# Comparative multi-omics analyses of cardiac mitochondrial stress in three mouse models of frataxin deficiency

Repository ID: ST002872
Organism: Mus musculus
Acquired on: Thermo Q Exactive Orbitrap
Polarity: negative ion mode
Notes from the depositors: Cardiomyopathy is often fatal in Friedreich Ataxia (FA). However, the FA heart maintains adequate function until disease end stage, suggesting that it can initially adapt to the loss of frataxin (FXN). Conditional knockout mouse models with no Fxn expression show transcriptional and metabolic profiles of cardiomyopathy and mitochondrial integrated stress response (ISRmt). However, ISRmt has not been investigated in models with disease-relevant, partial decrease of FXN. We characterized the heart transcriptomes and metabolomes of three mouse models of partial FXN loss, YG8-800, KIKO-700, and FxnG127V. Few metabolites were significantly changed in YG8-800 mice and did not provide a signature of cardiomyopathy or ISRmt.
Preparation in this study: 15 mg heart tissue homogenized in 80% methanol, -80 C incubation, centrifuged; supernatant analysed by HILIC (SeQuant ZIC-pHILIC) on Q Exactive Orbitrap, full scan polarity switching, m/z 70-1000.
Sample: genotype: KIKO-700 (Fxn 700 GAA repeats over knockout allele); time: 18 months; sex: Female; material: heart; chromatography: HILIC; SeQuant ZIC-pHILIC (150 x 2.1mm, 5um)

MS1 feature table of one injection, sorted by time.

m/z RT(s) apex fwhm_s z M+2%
121.041 73 3.1e4 11 - -
119.025 73 1.6e4 24 - -
109.001 74 4.0e4 13 - -
145.025 76 1.4e4 16 - -
125.900 77 2.2e4 20 - -
112.048 77 2.0e4 15 - -
164.046 77 1.7e4 53 - -
106.981 77 1.5e4 41 - -
234.098 77 1.3e4 9 - -
222.937 78 1.3e4 32 - -
107.956 80 1.6e4 44 - -
199.097 80 1.3e4 24 - -
187.061 81 1.2e4 20 - -
216.087 82 1.6e4 59 - -
427.053 84 1.3e4 12 - -
146.013 86 2.0e4 167 - -
393.093 86 1.3e4 8 - -
122.036 86 1.2e4 24 - -
74.962 88 1.5e4 100 - -
128.040 89 2.5e4 35 - -
177.048 89 1.8e4 27 - -
151.021 89 1.5e4 34 - -
189.040 89 1.4e4 31 - -
135.003 89 1.2e4 17 - -
149.988 90 9.9e4 29 - -
109.000 90 5.1e4 25 - -
121.041 90 3.2e4 16 - -
151.007 90 1.9e4 12 - -
239.067 90 1.5e4 69 - -
181.014 90 1.4e4 17 - -
107.008 90 1.3e4 28 - -
145.999 90 1.3e4 19 - -
112.048 92 2.7e4 43 - -
140.018 92 1.4e4 15 - -
125.900 93 1.6e4 19 - -
178.998 93 1.3e4 27 - -
234.098 94 1.3e4 23 - -
124.015 94 1.2e4 8 - -
204.970 96 1.5e4 20 - -
273.076 96 1.4e4 9 - -
198.892 96 1.3e4 13 - -
94.925 97 4.4e4 76 - -
128.018 97 1.4e4 36 - -
150.886 98 1.7e4 53 - -
160.025 98 1.5e4 79 - -
177.033 100 2.2e4 8 - -
149.977 100 1.6e4 37 - -
152.883 101 1.6e4 53 - -
113.027 101 1.4e4 15 - -
187.015 101 1.3e4 12 - -
109.009 102 1.8e4 36 - -
156.965 102 1.6e4 77 - -
125.044 102 1.4e4 24 - -
159.102 102 1.3e4 85 - -
137.010 105 1.6e4 5 - -
154.037 105 1.4e4 29 - -
119.039 105 1.3e4 8 - -
817.501 106 4.0e4 8 - -
170.833 106 2.1e4 14 - -
177.048 106 1.7e4 14 - -
865.500 108 7.9e4 8 1 -
167.836 108 4.0e4 44 - -
112.023 108 3.0e4 61 - -
609.059 108 2.5e4 8 - -
871.223 108 2.1e4 5 - -
108.974 108 1.8e4 49 - -
168.836 108 1.7e4 8 - -
218.046 108 1.3e4 18 - -
465.304 109 3.1e4 10 - -
182.930 109 2.7e4 6 - -
831.567 109 2.3e4 9 - -
947.650 109 2.1e4 6 - -
232.046 109 1.6e4 94 - -
209.949 110 1.2e5 8 - -
169.834 110 4.4e4 13 - -
889.609 110 2.5e4 6 - -
498.929 110 1.9e4 6 - -
427.053 110 1.3e4 21 - -
194.906 110 1.3e4 14 - -
350.125 111 1.2e5 18 - -
525.111 111 9.4e4 10 - -
481.034 111 8.0e4 9 - -
545.047 111 4.6e4 11 - -
421.226 111 2.5e4 6 - -
241.056 111 2.4e4 22 - -
773.526 111 2.3e4 6 - -
375.274 111 2.0e4 9 - -
119.025 111 1.8e4 21 - -
321.210 113 9.7e4 11 - -
223.028 113 6.0e4 24 - -
400.307 113 3.9e4 7 - -
410.221 113 3.9e4 9 - -
437.240 113 3.7e4 11 - -
465.040 113 3.4e4 10 - -
657.443 113 2.8e4 7 - -
104.333 113 2.1e4 5 - -
145.087 113 2.0e4 99 - -
417.022 114 1.1e5 9 - -
96.959 114 9.7e4 5 - -
599.401 114 8.7e4 12 1 -
150.019 114 8.1e4 264 - -
339.199 114 7.6e4 12 - -
389.068 114 6.1e4 13 - -
305.140 114 4.4e4 15 - -
365.246 114 3.7e4 10 - -
437.118 114 2.6e4 7 - -
166.040 114 2.3e4 12 - -
114.030 114 2.3e4 33 - -
313.078 115 1.4e5 17 1 -
329.047 115 1.3e5 11 - -
347.151 115 9.8e4 11 - -
279.163 115 9.0e4 10 - -
309.174 115 8.9e4 11 - -
401.027 115 6.2e4 11 - -
507.100 115 3.4e4 11 - -
121.041 115 3.1e4 9 - -
353.200 115 2.9e4 11 - -
363.125 115 2.8e4 7 - -
152.001 115 1.9e4 12 - -
327.233 116 9.7e4 13 1 -
349.130 116 7.6e4 11 - -
95.951 116 5.0e4 5 - -
367.212 116 4.4e4 13 - -
693.123 116 4.2e4 7 - -
365.073 116 4.1e4 10 - -
576.360 116 3.5e4 7 - -
307.158 116 2.5e4 9 - -
353.010 118 9.2e4 9 - -
96.959 118 8.9e4 6 - -
323.106 118 8.7e4 18 - -
79.956 118 7.5e4 10 - -
154.025 118 4.9e4 6 - -
589.356 118 3.3e4 10 - -
311.295 118 2.7e4 13 - -
79.955 118 2.5e4 10 - -
373.043 118 2.2e4 7 - -
237.117 119 9.8e4 9 - -
251.132 119 6.0e4 10 - -
445.186 119 4.8e4 12 - -
445.199 119 4.5e4 13 - -
443.088 119 4.4e4 10 - -
199.134 119 1.9e4 14 - -
333.074 120 1.2e5 11 - -
301.217 120 3.8e4 12 - -
240.059 120 3.1e4 24 - -
95.951 120 2.8e4 5 - -
309.153 120 2.5e4 6 - -
112.047 120 2.4e4 226 - -
197.057 120 2.3e4 6 - -
337.015 120 2.3e4 10 - -
297.047 120 2.2e4 16 - -
281.249 121 8.9e4 15 - -
288.997 121 4.3e4 7 - -
211.134 121 4.0e4 11 - -
269.248 121 3.7e4 16 - -
325.103 121 3.1e4 15 - -
128.030 121 2.7e4 191 - -
263.132 121 2.6e4 17 - -
191.046 121 2.1e4 67 - -
571.334 122 1.3e5 7 1 -
253.217 122 8.0e4 14 1 -
379.076 122 4.2e4 9 - -
112.012 122 1.4e4 15 - -
281.143 124 1.1e5 10 - -
241.217 124 4.8e4 19 - -
277.217 124 3.9e4 12 - -
326.143 124 3.5e4 9 - -
201.113 124 1.5e4 100 - -
341.155 125 1.3e5 10 1 34
251.201 125 4.8e4 11 - -
212.075 125 2.7e4 5 - -
319.228 125 2.1e4 10 - -
299.259 125 1.5e4 10 - -
367.233 126 9.9e4 11 1 -
249.186 126 4.6e4 11 - -
447.134 126 3.9e4 15 - -
293.212 126 2.8e4 14 - -
247.170 126 2.5e4 10 - -
291.027 126 1.7e4 15 - -
166.025 126 1.6e4 12 - -
253.145 126 1.5e4 9 - -
297.243 127 5.6e4 17 - -
98.036 127 3.0e4 11 - -
274.980 127 3.0e4 6 - -
733.386 127 2.7e4 15 - -
315.064 127 2.3e4 8 - -
203.046 127 1.8e4 9 - -
149.988 129 7.3e4 21 - -
267.196 129 7.0e4 13 - -
229.181 129 2.6e4 10 - -
626.345 129 2.1e4 14 - -
217.035 129 1.7e4 72 - -
125.061 129 1.6e4 40 - -
113.989 129 1.4e4 10 - -
225.186 130 1.4e5 10 1 -
269.212 130 9.1e4 18 1 -
295.228 130 4.3e4 15 - -
225.062 130 3.4e4 14 - -
112.988 130 2.6e4 51 - -
309.192 130 2.6e4 6 - -
777.411 130 1.9e4 13 - -
108.020 130 1.5e4 8 - -
213.186 131 1.2e5 13 - -
257.176 131 5.8e4 20 - -
173.025 131 3.9e4 6 - -
319.158 131 2.9e4 10 - -
277.144 131 2.1e4 21 - -
165.055 133 5.3e4 13 - -
243.196 133 4.9e4 15 - -
211.170 133 4.5e4 11 - -
601.307 133 3.3e4 11 - -
645.333 133 3.3e4 17 - -
121.041 133 3.1e4 14 - -
221.154 133 3.0e4 9 - -
689.359 133 2.9e4 15 - -
265.181 133 2.6e4 11 - -
558.332 133 2.5e4 20 - -
605.338 133 2.2e4 9 - -
193.087 133 1.7e4 6 - -
131.054 133 1.6e4 26 - -
205.025 133 1.6e4 163 - -
138.039 133 1.3e4 8 - -
109.000 134 3.8e4 33 - -
561.312 134 2.7e4 10 - -
311.223 134 2.3e4 19 - -
185.057 134 1.8e4 178 - -
121.031 134 1.5e4 25 - -
517.286 135 3.5e4 11 - -
162.056 136 4.8e4 17 - -
271.228 136 4.1e4 14 - -
274.112 136 3.5e4 9 - -
557.281 136 3.1e4 13 - -
405.228 136 2.5e4 13 - -
404.015 136 1.9e4 6 - -
231.160 136 1.8e4 12 - -
119.025 136 1.5e4 40 - -
140.071 136 1.5e4 27 - -
191.010 136 1.4e4 151 - -
195.139 138 6.3e4 12 - -
473.260 138 4.6e4 10 - -
201.149 138 4.3e4 9 - -
237.150 138 2.5e4 17 - -
295.122 138 2.3e4 9 - -
112.048 138 2.2e4 139 - -
133.041 138 1.9e4 177 - -
177.048 138 1.9e4 13 - -
224.985 138 1.8e4 5 - -
157.033 138 1.7e4 72 - -
198.077 138 1.5e4 26 - -
177.034 138 1.5e4 6 - -
119.039 138 1.4e4 19 - -
215.165 139 1.3e5 10 1 -
185.154 139 1.1e5 13 1 -
138.031 139 4.9e4 172 - -
279.973 139 3.8e4 8 - -
277.976 139 3.3e4 8 - -
530.302 139 2.4e4 19 - -
513.254 139 2.2e4 8 - -
192.103 139 1.7e4 115 - -
170.011 139 1.3e4 5 - -
209.118 140 6.4e4 10 - -
429.234 140 3.7e4 10 - -
480.309 140 3.2e4 21 - -
227.165 140 2.1e4 9 - -
244.137 140 2.1e4 8 - -
175.051 140 1.9e4 172 - -
121.041 141 2.8e4 14 - -
578.346 141 2.5e4 17 - -
229.144 141 2.3e4 18 - -
97.041 141 1.9e4 192 - -
113.989 141 1.7e4 6 - -
255.010 141 1.5e4 5 - -
313.238 141 1.5e4 12 - -
556.325 141 1.4e4 5 - -
183.139 143 4.2e4 13 - -
223.020 143 4.0e4 12 - -
272.096 143 2.9e4 18 - -
143.054 143 1.8e4 185 - -
170.028 143 1.7e4 6 - -
145.014 143 1.6e4 21 - -
200.056 143 1.6e4 65 - -
162.982 144 3.6e4 10 - -
126.995 144 3.0e4 10 - -
385.208 144 2.4e4 8 - -
184.938 144 1.9e4 155 - -
197.020 144 1.7e4 8 - -
132.868 144 1.4e4 19 - -
124.015 144 1.3e4 12 - -
260.096 145 2.7e4 9 - -
194.988 145 1.5e4 35 - -
166.062 145 1.4e4 16 - -
225.007 145 1.4e4 6 - -
149.988 147 8.2e4 35 - -
211.134 147 6.7e4 10 - -
253.144 147 3.5e4 17 - -
85.004 147 3.4e4 231 - -
148.952 147 2.8e4 6 - -
215.129 147 2.4e4 10 - -
152.071 147 2.0e4 139 - -
144.038 147 2.0e4 145 - -
150.004 147 1.8e4 47 - -
199.072 147 1.3e4 12 - -
169.123 148 5.1e4 13 - -
185.118 148 5.1e4 12 - -
227.041 148 4.2e4 9 - -
177.048 148 1.8e4 9 - -
217.144 148 1.7e4 9 - -
167.107 148 1.3e4 12 - -
154.026 149 4.7e4 97 - -
128.040 149 2.3e4 22 - -
119.976 149 2.3e4 12 - -
136.015 149 1.8e4 24 - -
209.095 151 2.9e4 8 - -
163.999 151 1.3e4 28 - -
144.045 152 1.0e5 10 - -
251.088 152 6.1e4 9 - -
128.038 152 4.3e4 7 - -
121.041 152 2.8e4 13 - -
185.045 152 1.9e4 163 - -
177.048 152 1.9e4 5 - -
138.028 152 1.4e4 21 - -
452.278 152 1.4e4 18 - -
138.067 152 1.4e4 17 - -
148.023 152 1.2e4 21 - -
173.118 153 9.6e4 9 - -
199.134 153 2.5e4 33 - -
149.977 153 2.1e4 106 - -
207.030 153 1.4e4 10 - -
258.080 153 1.4e4 7 - -
151.021 153 1.4e4 12 - -
149.946 154 3.0e4 165 - -
149.010 154 2.7e4 96 - -
255.088 154 2.6e4 18 - -
108.974 154 1.7e4 188 - -
157.014 154 1.4e4 34 - -
152.043 154 1.3e4 7 - -
167.021 156 1.7e4 17 - -
163.061 156 1.5e4 44 - -
193.014 156 1.4e4 9 - -
118.030 156 1.3e4 13 - -
497.167 157 4.1e4 20 - -
315.196 157 3.9e4 13 - -
155.108 157 3.4e4 14 - -
108.020 157 1.7e4 178 - -
345.170 157 1.5e4 9 - -
195.030 158 3.2e4 12 - -
297.134 158 2.7e4 12 - -
177.048 158 1.6e4 8 - -
149.988 160 9.5e4 46 - -
149.989 160 9.2e4 50 - -
109.001 160 4.5e4 27 - -
109.001 160 4.3e4 34 - -
181.025 160 2.8e4 151 - -
221.082 160 2.5e4 10 - -
357.155 160 2.1e4 9 - -
125.097 160 1.9e4 8 - -
292.213 160 1.3e4 7 - -
291.027 160 1.3e4 16 - -
244.065 161 2.8e4 8 - -
249.077 161 2.3e4 18 - -
213.067 161 1.9e4 44 - -
122.061 161 1.8e4 46 - -
498.170 161 1.6e4 12 - -
213.015 161 1.4e4 14 - -
177.092 162 6.2e4 10 - -
121.004 162 2.8e4 197 - -
165.092 162 2.1e4 17 - -
288.091 162 1.9e4 8 - -
125.900 162 1.5e4 8 - -
74.962 162 1.4e4 12 - -
145.999 162 1.4e4 13 - -
271.985 164 7.2e4 9 - -
183.004 164 4.1e4 10 - -
512.268 164 2.4e4 26 - -
244.965 164 2.1e4 7 - -
132.057 164 1.5e4 18 - -
225.040 164 1.2e4 21 - -
599.319 165 3.0e4 21 - -
160.061 165 1.7e4 183 - -
151.008 165 1.6e4 17 - -
116.043 165 1.2e4 11 - -
202.091 166 2.9e4 9 - -
619.288 166 2.4e4 22 - -
202.054 166 1.9e4 9 - -
197.057 166 1.7e4 188 - -
498.289 168 5.5e4 17 1 -
211.097 168 1.8e4 8 - -
268.068 168 1.7e4 5 - -
132.038 168 1.5e4 87 - -
187.051 168 1.4e4 12 - -
193.014 168 1.3e4 8 - -
239.032 169 1.3e5 8 - -
141.092 169 4.8e4 20 - -
139.023 169 3.5e4 13 - -
214.988 169 2.4e4 7 - -
177.048 169 1.7e4 14 - -
271.086 169 1.5e4 7 - -
132.982 169 1.3e4 8 - -
106.041 169 1.2e4 11 - -
154.022 170 2.2e4 22 - -
